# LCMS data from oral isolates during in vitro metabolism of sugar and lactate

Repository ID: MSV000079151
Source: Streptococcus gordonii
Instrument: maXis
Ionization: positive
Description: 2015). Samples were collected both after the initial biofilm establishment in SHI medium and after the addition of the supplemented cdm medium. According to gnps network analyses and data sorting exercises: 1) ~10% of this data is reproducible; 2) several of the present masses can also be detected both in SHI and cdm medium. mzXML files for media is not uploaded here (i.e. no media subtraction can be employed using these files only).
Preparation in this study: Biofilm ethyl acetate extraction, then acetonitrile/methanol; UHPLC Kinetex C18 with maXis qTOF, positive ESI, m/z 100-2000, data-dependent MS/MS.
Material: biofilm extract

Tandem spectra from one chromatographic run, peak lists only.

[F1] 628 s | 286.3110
131.0001 (5), 135.0051 (4), 136.9312 (5), 144.9661 (5), 163.0419 (6), 169.1098 (5), 175.1489 (6), 186.9404 (5), 193.9962 (6), 199.1723 (4), 209.0779 (5), 239.0448 (5), 242.2680 (4), 243.0120 (4), 256.1117 (6), 259.2969 (7), 262.9341 (3), 268.2629 (4), 268.2942 (10), 284.2937 (5), 284.3455 (4), 286.3095 (100)

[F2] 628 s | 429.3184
119.0839 (6), 198.9701 (9), 220.9955 (8), 233.9795 (5), 238.0796 (9), 265.2692 (5), 311.2961 (5), 337.2079 (5), 344.9076 (6), 363.0626 (5), 364.8927 (7), 372.2223 (9), 378.4513 (8), 385.7845 (7), 387.2642 (7), 390.3697 (5), 391.1977 (5), 406.2223 (5), 412.0027 (6), 421.8611 (7), 427.3302 (8), 429.3166 (100)

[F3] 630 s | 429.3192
127.0419 (10), 133.0467 (10), 214.9779 (10), 244.1208 (9), 258.9795 (11), 296.1987 (9), 311.2963 (45), 312.3018 (8), 312.9837 (9), 338.0343 (11), 340.2113 (9), 360.0278 (11), 361.1313 (11), 363.2864 (8), 375.1870 (11), 377.2637 (8), 395.7614 (11), 407.2057 (9), 426.3120 (9), 426.8217 (10), 427.2206 (9), 429.3154 (100)

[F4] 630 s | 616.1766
173.0744 (16), 181.0743 (14), 260.9918 (14), 278.8882 (19), 315.2269 (23), 347.1289 (14), 375.0829 (16), 376.0085 (14), 396.8390 (16), 409.0028 (15), 417.9543 (17), 438.8161 (16), 492.7889 (15), 495.9484 (17), 529.5443 (17), 557.1613 (73), 558.1675 (32), 595.9508 (15), 602.4300 (14), 613.4510 (14), 614.1752 (37), 616.1733 (100)

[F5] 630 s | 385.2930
148.8909 (11), 198.8550 (11), 251.9754 (10), 257.1032 (11), 260.9822 (11), 269.9966 (13), 297.1756 (10), 313.0048 (11), 322.0119 (10), 326.9556 (11), 327.2337 (20), 328.2055 (10), 337.8697 (14), 341.4164 (13), 346.1136 (13), 355.9382 (15), 361.0141 (11), 364.2392 (13), 366.3312 (10), 377.2560 (12), 383.3283 (12), 385.2912 (100)

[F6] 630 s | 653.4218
173.0770 (11), 181.0261 (13), 183.1019 (10), 239.1187 (11), 319.2359 (13), 332.9420 (11), 336.1817 (13), 343.2133 (10), 357.2539 (11), 427.9424 (10), 441.2860 (12), 500.2256 (10), 513.1090 (11), 515.8671 (11), 516.4595 (13), 521.9465 (12), 533.3615 (10), 611.0529 (11), 616.1676 (19), 650.3527 (11), 650.9974 (11), 653.4188 (100)

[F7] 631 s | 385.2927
100.0512 (7), 106.0898 (6), 138.9461 (8), 149.1315 (8), 161.0507 (8), 162.9403 (6), 177.0479 (7), 202.8886 (6), 229.9694 (7), 262.1797 (7), 266.8893 (9), 267.1592 (7), 291.1478 (8), 312.3011 (8), 314.1961 (9), 314.2349 (7), 323.1559 (7), 330.0867 (10), 341.9978 (8), 343.2171 (8), 363.2448 (8), 385.2912 (100)

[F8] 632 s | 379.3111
117.0750 (10), 156.1435 (12), 182.0774 (9), 190.9702 (8), 195.9527 (13), 205.0860 (12), 226.9467 (14), 240.8978 (14), 247.0151 (11), 250.9341 (9), 287.9341 (10), 295.1892 (10), 305.9051 (10), 306.9607 (13), 328.7213 (12), 337.1276 (10), 346.3137 (10), 348.2460 (9), 359.2467 (10), 362.3389 (9), 367.7535 (10), 379.3118 (100)

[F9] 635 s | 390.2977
135.0052 (4), 170.0585 (4), 174.9464 (4), 207.0772 (5), 218.9208 (6), 244.9894 (6), 277.8426 (5), 296.9598 (4), 297.2480 (5), 310.9382 (5), 323.2169 (4), 333.0440 (5), 339.0050 (5), 349.0080 (5), 351.3132 (4), 360.0093 (4), 371.7605 (6), 372.2634 (5), 374.1472 (4), 378.0338 (5), 381.2795 (5), 390.2961 (100)

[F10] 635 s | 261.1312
153.9554 (9), 173.0091 (8), 184.9921 (10), 195.1096 (14), 198.9591 (8), 201.0983 (11), 203.1411 (9), 209.0983 (10), 220.9336 (10), 221.0372 (8), 222.1872 (10), 226.1317 (10), 238.9589 (10), 255.8987 (10), 259.1018 (10), 261.1316 (100)

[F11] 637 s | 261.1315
134.9983 (8), 157.0825 (8), 164.9407 (7), 170.9941 (8), 192.9998 (14), 194.1267 (13), 200.9261 (8), 214.9781 (4), 228.9596 (8), 229.1795 (9), 235.8679 (8), 238.9404 (7), 239.0789 (7), 240.9288 (8), 255.0938 (10), 259.1659 (7), 259.2876 (9), 261.1297 (100)

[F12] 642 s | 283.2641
139.1082 (14), 179.0051 (13), 202.8661 (16), 205.1402 (16), 209.1905 (7), 225.1154 (16), 237.2148 (7), 243.0403 (7), 249.2977 (17), 263.0121 (11), 281.0532 (9), 283.2654 (100)

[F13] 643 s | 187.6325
95.0879 (28), 96.9934 (33), 97.9937 (52), 100.0115 (39), 100.9571 (45), 105.9403 (35), 128.9831 (18), 134.0911 (41), 139.0448 (18), 140.0298 (25), 144.9232 (35), 149.1185 (100), 150.1239 (26), 154.9622 (22), 162.0729 (35), 163.9430 (36), 169.0117 (39), 174.0027 (55), 179.1295 (96)

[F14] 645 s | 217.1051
112.9919 (14), 120.0743 (11), 128.9536 (11), 128.9898 (9), 131.0070 (12), 138.9696 (13), 141.9818 (7), 152.9939 (13), 159.9817 (10), 161.1165 (10), 170.0793 (10), 177.1089 (10), 177.1672 (11), 180.1304 (8), 184.1323 (11), 185.1355 (12), 197.1414 (14), 202.0335 (7), 204.1294 (14), 211.2044 (7), 215.0890 (12), 217.1048 (100)

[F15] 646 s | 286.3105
123.1159 (6), 124.9889 (7), 139.0494 (9), 177.1301 (7), 193.9964 (8), 195.9862 (8), 207.9889 (7), 215.1707 (5), 229.1554 (8), 232.0991 (5), 235.8557 (4), 247.1810 (8), 267.2595 (6), 273.1388 (8), 279.9830 (7), 280.0130 (9), 284.0302 (6), 284.2936 (6), 284.3288 (14), 286.3096 (100)

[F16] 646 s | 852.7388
134.9996 (7), 206.1960 (6), 277.9686 (7), 283.3330 (7), 322.2707 (100), 322.3785 (8), 323.2763 (31), 389.2678 (9), 406.9491 (6), 526.8873 (10), 553.4591 (77), 554.4638 (35), 556.2524 (7), 556.2947 (7), 591.5432 (7), 596.0339 (6), 642.8887 (6), 715.8369 (6), 716.9768 (7), 731.3618 (7), 791.0242 (6), 850.7000 (9)

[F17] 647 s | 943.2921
134.9994 (4), 322.2710 (100), 323.2735 (26), 644.0118 (15), 645.0021 (6), 802.4277 (4)

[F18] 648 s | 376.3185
131.0025 (9), 163.0116 (11), 169.0944 (6), 179.1381 (11), 195.8999 (12), 243.9407 (10), 295.1928 (8), 304.0042 (11), 306.9608 (5), 306.9922 (9), 314.1046 (10), 322.1301 (4), 334.3600 (13), 346.1843 (5), 359.1186 (5), 374.2894 (6), 374.3936 (7), 376.3185 (100)

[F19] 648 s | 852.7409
121.1058 (13), 239.2420 (13), 263.2507 (14), 276.1665 (12), 283.8793 (10), 296.0345 (15), 322.2716 (100), 322.3123 (11), 323.2721 (17), 324.2697 (11), 332.9423 (11), 352.9713 (10), 375.8545 (12), 376.9819 (10), 553.4566 (72), 554.4663 (34), 555.4662 (18), 556.4619 (11), 645.0175 (11), 689.4348 (10), 759.8469 (10), 850.5376 (12)

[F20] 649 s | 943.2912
135.0052 (11), 322.2706 (100), 322.3766 (7), 322.9700 (7), 323.2768 (36), 325.2272 (11), 325.2703 (10), 356.9872 (8), 398.9393 (7), 413.2604 (7), 600.8635 (7), 604.9733 (7), 644.0130 (28), 645.0223 (8), 713.8947 (8), 801.0076 (10), 812.6584 (7), 871.9390 (8), 888.5543 (11), 902.5083 (8), 940.4944 (8), 941.5323 (8)

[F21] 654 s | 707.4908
184.0732 (47), 186.0708 (9), 284.9667 (9), 308.1194 (13), 309.3048 (10), 340.9313 (11), 355.2857 (12), 395.9674 (10), 477.9828 (11), 503.1323 (13), 563.5342 (28), 564.5418 (16), 565.5706 (12), 572.2684 (10), 602.0298 (9), 628.0238 (9), 686.5583 (9), 704.3128 (11), 704.5624 (14), 705.5245 (14), 705.5976 (10), 707.4888 (100)

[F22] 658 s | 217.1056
102.9908 (15), 112.9961 (9), 128.9898 (16), 135.0052 (11), 147.0898 (13), 177.0029 (14), 199.0657 (18), 215.1240 (20), 217.1050 (100)

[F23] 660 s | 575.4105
132.9252 (7), 134.9982 (10), 163.0217 (10), 170.0948 (12), 184.0782 (10), 210.1788 (8), 257.1513 (7), 302.1506 (8), 305.9122 (9), 314.9976 (8), 332.9713 (10), 339.1808 (8), 401.0688 (9), 422.3358 (8), 435.9362 (9), 439.3586 (10), 487.8845 (7), 531.8829 (10), 559.4770 (9), 571.7736 (12), 573.5071 (9), 575.4114 (100)

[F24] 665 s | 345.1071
136.1151 (6), 156.1376 (20), 184.8973 (5), 236.1950 (5), 250.2411 (6), 260.9181 (5), 280.2928 (4), 285.9486 (5), 294.2191 (4), 300.1888 (5), 303.2309 (6), 307.1840 (5), 312.2274 (7), 312.7270 (5), 319.2255 (5), 323.1203 (5), 325.2775 (4), 328.2743 (5), 331.0421 (6), 343.2261 (6), 343.2523 (6), 345.1058 (100)

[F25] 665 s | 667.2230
156.1391 (14), 345.1061 (100), 346.1087 (16), 347.1017 (9)

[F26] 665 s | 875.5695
156.1394 (13), 157.1399 (7), 198.9731 (6), 252.1557 (7), 289.9437 (6), 344.6530 (7), 345.1052 (100), 346.1127 (23), 347.0951 (12), 363.1237 (6), 403.3279 (6), 405.0603 (8), 446.8910 (6), 551.8583 (6), 552.3587 (6), 557.2996 (6), 563.4099 (6), 624.7018 (8), 736.9644 (6), 760.8018 (7), 779.6968 (6), 830.9834 (7)

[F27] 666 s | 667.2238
156.1383 (15), 345.1062 (100), 346.1078 (16), 347.1056 (10)

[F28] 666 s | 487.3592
220.9337 (12), 235.9750 (8), 262.9603 (9), 281.0097 (16), 305.2235 (12), 325.8126 (9), 330.9735 (12), 345.0930 (11), 345.2260 (13), 347.1887 (11), 362.0703 (9), 369.6875 (11), 406.8529 (12), 411.7287 (14), 417.2756 (9), 420.3261 (9), 422.7164 (10), 426.1934 (12), 435.7536 (15), 446.3318 (9), 480.8330 (9), 487.3591 (100)

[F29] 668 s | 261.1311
117.0536 (6), 140.9096 (13), 145.0574 (14), 150.9551 (5), 172.1229 (10), 186.9299 (7), 204.1351 (7), 222.1825 (11), 233.1525 (6), 233.9311 (12), 245.0830 (7), 259.2781 (9), 261.1321 (100)

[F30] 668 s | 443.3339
210.9616 (9), 277.9721 (8), 284.9300 (9), 291.0972 (9), 296.0107 (7), 303.2137 (8), 304.9906 (8), 312.8609 (10), 328.9743 (10), 329.9388 (9), 341.1815 (7), 342.1932 (12), 353.9218 (11), 359.0132 (10), 377.1985 (10), 400.9654 (8), 408.8264 (8), 420.8159 (10), 422.9088 (10), 426.3256 (21), 441.2971 (20), 443.3327 (100)

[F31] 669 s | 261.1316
95.0821 (9), 104.9103 (6), 108.0834 (6), 131.0002 (7), 150.1321 (4), 168.9806 (7), 203.0219 (6), 203.1411 (5), 206.0903 (10), 208.1410 (10), 222.1777 (9), 223.0507 (8), 240.0060 (7), 246.1152 (7), 247.0903 (10), 259.0911 (15), 259.1434 (7), 259.2847 (8), 261.1298 (100)

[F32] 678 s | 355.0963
111.0603 (10), 156.1387 (100), 157.1400 (9), 164.1214 (14), 188.1481 (12), 200.1089 (10), 226.0270 (10), 228.9688 (10), 239.2390 (13), 258.8649 (10), 295.3024 (15), 299.2622 (12), 309.1721 (12), 312.0026 (11), 315.2344 (10), 321.8124 (12), 322.7807 (13), 333.3057 (12), 335.2887 (13), 336.3063 (17), 353.3246 (13), 355.0918 (24)

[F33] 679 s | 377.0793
129.0193 (4), 136.9361 (5), 154.9374 (3), 156.1411 (6), 173.0773 (3), 187.1095 (3), 210.0347 (4), 239.1406 (5), 263.0701 (5), 300.1477 (4), 309.1302 (3), 309.2107 (3), 313.2095 (3), 324.0442 (4), 335.1905 (4), 351.2388 (4), 357.7625 (4), 374.3039 (12), 374.3477 (4), 374.7598 (3), 375.3029 (15), 377.0780 (100)

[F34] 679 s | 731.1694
93.0746 (12), 125.0001 (18), 135.0307 (11), 184.0725 (88), 289.2869 (11), 345.9217 (13), 373.8626 (11), 374.3030 (25), 377.0777 (100), 378.0836 (46), 379.0773 (13), 381.0854 (12), 405.2930 (11), 475.1506 (12), 530.9108 (12), 589.5556 (28), 590.5551 (19), 590.8323 (11), 651.8619 (11), 665.4377 (13), 674.9589 (12), 692.1134 (12)

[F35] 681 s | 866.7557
323.1060 (7), 328.9490 (8), 330.9843 (7), 336.2873 (100), 337.2842 (19), 346.9328 (7), 440.8701 (7), 460.8612 (8), 502.1064 (8), 518.9506 (7), 553.4551 (30), 554.3626 (7), 554.4626 (11), 653.4734 (9), 689.3253 (8), 706.4962 (7), 712.5413 (12), 715.1396 (8), 745.5582 (8), 745.8082 (8), 752.8577 (8), 802.4335 (8)

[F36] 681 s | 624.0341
331.9515 (5), 393.9680 (6), 455.9883 (5), 475.9928 (8), 540.0054 (13), 558.0165 (9), 622.0297 (100), 624.0386 (5)

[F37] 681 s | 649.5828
217.1048 (6), 278.2973 (6), 282.2755 (5), 304.9697 (5), 313.1495 (5), 336.2872 (100), 337.1149 (18), 337.2865 (31), 338.1079 (6), 339.1904 (6), 350.3031 (5), 362.2634 (6), 374.9022 (6), 378.0764 (5), 446.9122 (5), 491.8887 (5), 510.4982 (6), 534.8339 (6), 574.2654 (7), 614.6008 (6), 646.4462 (7), 647.4832 (7)

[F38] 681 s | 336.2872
100.1049 (8), 125.0089 (9), 175.0279 (11), 184.0728 (16), 185.0840 (8), 196.8620 (13), 209.7865 (8), 213.1959 (16), 250.2500 (11), 254.8712 (9), 278.2141 (12), 283.9128 (8), 291.7934 (12), 293.1821 (6), 333.9488 (7), 336.2855 (100)

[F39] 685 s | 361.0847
116.0532 (27), 172.1148 (100), 173.1191 (11), 184.0730 (7), 361.0838 (5)

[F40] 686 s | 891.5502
100.9490 (11), 107.9696 (11), 116.0546 (14), 158.9663 (12), 172.1159 (100), 173.1150 (13), 361.0827 (100), 362.0841 (17), 363.0947 (12), 363.1615 (16), 394.1716 (15), 403.1199 (12), 542.4500 (13), 546.4157 (11), 553.4559 (49), 554.4550 (13), 556.2757 (13), 570.2231 (14), 609.7944 (12), 609.9468 (14), 705.2479 (13), 713.5275 (12)

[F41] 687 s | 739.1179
116.0533 (28), 117.0560 (7), 172.1162 (100), 173.1159 (17), 174.1118 (8), 401.0236 (46), 402.0275 (18), 403.0206 (36), 419.0394 (4), 421.0396 (5), 511.0197 (4), 739.1166 (58)

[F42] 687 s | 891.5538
116.0529 (25), 172.1145 (73), 173.1206 (14), 262.3312 (11), 298.0114 (12), 361.0839 (100), 362.0828 (20), 363.0833 (20), 458.9873 (12), 482.8553 (10), 499.9055 (14), 525.7731 (12), 548.9354 (11), 553.4635 (54), 554.4530 (26), 555.4474 (13), 640.5896 (12), 757.5444 (11), 774.7974 (11), 775.9058 (12), 804.3510 (11), 887.6526 (11)

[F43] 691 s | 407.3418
116.0544 (8), 125.0134 (8), 162.9455 (8), 172.9515 (7), 180.9580 (11), 182.0843 (6), 184.0724 (42), 225.1720 (6), 250.2570 (6), 251.2527 (6), 264.2674 (25), 265.2768 (16), 313.2022 (11), 336.2696 (7), 363.3057 (6), 364.2569 (10), 364.3800 (8), 367.2348 (8), 373.2602 (20), 398.3393 (11), 400.3557 (9), 407.3429 (100)

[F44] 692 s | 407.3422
124.9974 (16), 135.0029 (10), 182.0890 (11), 184.0716 (88), 185.0745 (16), 232.9002 (10), 235.1715 (10), 264.2669 (40), 265.2691 (18), 274.9309 (11), 284.9869 (12), 340.9755 (10), 364.2652 (29), 364.3420 (11), 364.7638 (18), 366.7582 (11), 373.2639 (22), 373.7507 (10), 374.2588 (13), 384.9175 (12), 399.3448 (10), 407.3419 (100)

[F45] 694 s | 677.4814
125.0045 (12), 135.0098 (17), 184.0723 (20), 260.9438 (14), 281.1730 (11), 303.0021 (12), 325.3097 (11), 355.7510 (12), 359.2317 (14), 364.2584 (13), 429.8204 (11), 470.9126 (12), 481.3739 (12), 482.3613 (11), 519.5942 (13), 522.8292 (12), 532.9849 (14), 535.5026 (24), 535.5426 (12), 636.7972 (14), 652.4813 (12), 677.4787 (100)

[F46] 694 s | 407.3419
130.0838 (16), 135.0052 (13), 158.0392 (17), 180.9513 (16), 184.0725 (100), 230.9635 (14), 252.2758 (14), 264.2690 (64), 265.2680 (21), 266.2850 (13), 307.2433 (14), 331.2086 (18), 352.9712 (15), 364.2557 (32), 364.7520 (13), 365.7488 (17), 373.2668 (28), 373.7717 (27), 385.2651 (13), 389.8176 (17), 398.3432 (14), 407.3422 (84)

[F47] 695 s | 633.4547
211.1753 (8), 277.9055 (8), 307.1665 (8), 307.8924 (8), 334.8696 (9), 350.3066 (9), 353.0086 (8), 357.0660 (8), 375.0060 (8), 406.1263 (11), 456.8452 (9), 470.8781 (9), 501.8385 (10), 516.8849 (8), 548.8748 (9), 554.4841 (9), 569.6340 (8), 576.2555 (8), 587.2622 (8), 614.3291 (8), 631.6750 (8), 633.4546 (100)

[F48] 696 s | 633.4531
282.2853 (8), 302.9362 (8), 308.0670 (12), 324.8933 (10), 371.2730 (10), 424.9489 (9), 426.8999 (10), 441.2292 (9), 467.7952 (10), 481.2646 (9), 516.1702 (10), 543.3773 (10), 553.4581 (9), 572.3778 (8), 572.7778 (8), 573.3495 (11), 612.6184 (9), 630.4117 (8), 631.4647 (12), 631.4997 (11), 631.5679 (13), 633.4514 (100)

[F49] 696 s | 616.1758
128.9535 (15), 135.0028 (13), 169.0995 (12), 240.0305 (15), 250.1497 (15), 266.1643 (13), 295.8711 (13), 326.2040 (13), 337.1678 (13), 341.9388 (12), 354.0038 (11), 366.8762 (12), 370.2920 (11), 426.3162 (14), 462.9353 (15), 469.9326 (12), 498.1266 (12), 512.9198 (12), 557.1622 (33), 559.1519 (12), 614.4818 (11), 616.1766 (100)

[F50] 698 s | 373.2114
110.1059 (7), 150.1394 (5), 157.0351 (4), 159.1119 (5), 162.1386 (5), 176.1513 (4), 181.1682 (5), 186.9678 (5), 201.1264 (5), 211.2043 (6), 212.2062 (5), 234.2293 (4), 251.9535 (5), 255.9718 (6), 297.2341 (6), 317.1912 (5), 361.7634 (6), 370.1926 (4), 370.2577 (7), 370.3381 (4), 371.3624 (8), 373.2102 (100)

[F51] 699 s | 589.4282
107.9654 (7), 134.9982 (10), 184.0782 (7), 262.1475 (7), 263.0505 (7), 263.2119 (13), 280.9895 (10), 362.1458 (7), 365.1325 (9), 369.3468 (8), 402.3212 (7), 417.3160 (7), 424.3134 (8), 426.3239 (15), 427.4471 (8), 428.3322 (9), 473.2433 (11), 530.3968 (9), 544.6447 (8), 552.4147 (9), 586.8716 (10), 589.4267 (100)

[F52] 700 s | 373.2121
109.0975 (7), 135.1162 (8), 143.0866 (8), 147.1140 (8), 159.1144 (8), 164.1519 (8), 186.9597 (8), 191.0555 (8), 223.1221 (12), 229.9213 (9), 257.2216 (7), 268.2926 (8), 285.0071 (7), 289.2833 (7), 312.2380 (11), 330.2496 (8), 342.9593 (7), 343.9698 (8), 355.1546 (9), 365.2544 (10), 371.3550 (12), 373.2119 (100)

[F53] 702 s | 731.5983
173.0746 (7), 181.1602 (7), 184.0737 (100), 185.0728 (7), 186.0737 (7), 200.1286 (10), 313.9389 (9), 332.9496 (7), 352.3249 (7), 361.7030 (7), 370.7558 (9), 381.0114 (7), 399.2456 (8), 424.8632 (7), 482.3440 (9), 545.4581 (7), 589.5540 (26), 590.5652 (17), 630.6453 (7), 644.0013 (7), 658.2031 (7), 731.5930 (19)

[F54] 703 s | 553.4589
135.0052 (12), 173.0797 (12), 175.0806 (12), 220.9306 (12), 242.9160 (12), 248.1268 (12), 280.8961 (12), 290.9951 (16), 343.2282 (15), 371.1658 (12), 387.2364 (14), 389.9276 (13), 424.3134 (12), 458.8978 (12), 528.1533 (12), 538.2634 (13), 544.6448 (17), 550.6527 (12), 551.3488 (14), 551.6339 (12), 551.8723 (13), 553.4545 (100)

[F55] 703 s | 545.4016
163.0064 (11), 173.0692 (9), 234.9274 (8), 252.1715 (8), 259.0120 (9), 270.9755 (8), 293.7276 (9), 310.3278 (9), 408.8220 (8), 411.9425 (10), 440.8281 (11), 447.9349 (14), 458.7912 (11), 481.8457 (10), 487.4800 (12), 505.3042 (8), 512.4559 (10), 517.3693 (10), 539.3212 (10), 542.4454 (8), 543.3821 (8), 545.4011 (100)

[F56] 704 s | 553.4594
109.0267 (6), 142.0551 (6), 165.1272 (7), 177.1087 (5), 202.9565 (5), 224.0205 (8), 231.1872 (9), 236.9632 (5), 247.0462 (7), 248.2426 (5), 293.2228 (6), 309.2661 (5), 321.0876 (6), 373.2274 (6), 459.2983 (6), 469.1217 (8), 482.3216 (6), 492.0646 (5), 499.8117 (8), 512.3879 (5), 534.4053 (5), 553.4579 (100)

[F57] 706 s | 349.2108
109.0974 (5), 167.9910 (4), 176.0984 (4), 180.9779 (4), 181.9887 (5), 188.0960 (4), 258.9445 (5), 286.2177 (4), 287.2387 (4), 293.2603 (3), 305.2300 (4), 306.2462 (8), 309.2177 (7), 312.2236 (4), 319.2323 (4), 327.2291 (8), 328.2313 (6), 329.0822 (3), 346.4136 (4), 347.1363 (4), 347.2994 (4), 349.2080 (100)

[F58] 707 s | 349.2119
114.9698 (3), 168.0942 (6), 180.1783 (4), 223.2021 (3), 269.1079 (4), 269.2189 (4), 288.2414 (4), 293.2160 (6), 307.1768 (5), 309.2251 (9), 321.1340 (3), 327.2219 (3), 343.1874 (5), 345.1960 (4), 347.1993 (4), 349.2097 (100)

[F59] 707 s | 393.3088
112.0354 (4), 138.0443 (4), 160.0294 (5), 185.0649 (5), 226.2171 (10), 227.2209 (10), 244.9362 (4), 259.0342 (4), 271.9261 (4), 282.2797 (4), 283.2691 (5), 289.1307 (5), 332.9528 (4), 333.0400 (4), 347.1511 (4), 347.1844 (5), 350.3064 (4), 351.3053 (4), 353.7267 (4), 355.2704 (4), 391.2095 (4), 393.3077 (100)

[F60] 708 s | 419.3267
145.0979 (9), 167.0457 (9), 211.1202 (8), 220.9393 (10), 221.0399 (9), 226.0207 (10), 254.2486 (8), 255.2525 (10), 297.1687 (8), 326.2182 (8), 334.3124 (8), 338.8617 (9), 341.9976 (9), 343.1985 (9), 349.2104 (15), 350.2132 (8), 361.2136 (9), 371.3266 (9), 372.0671 (11), 373.0889 (10), 417.1978 (9), 419.3233 (100)
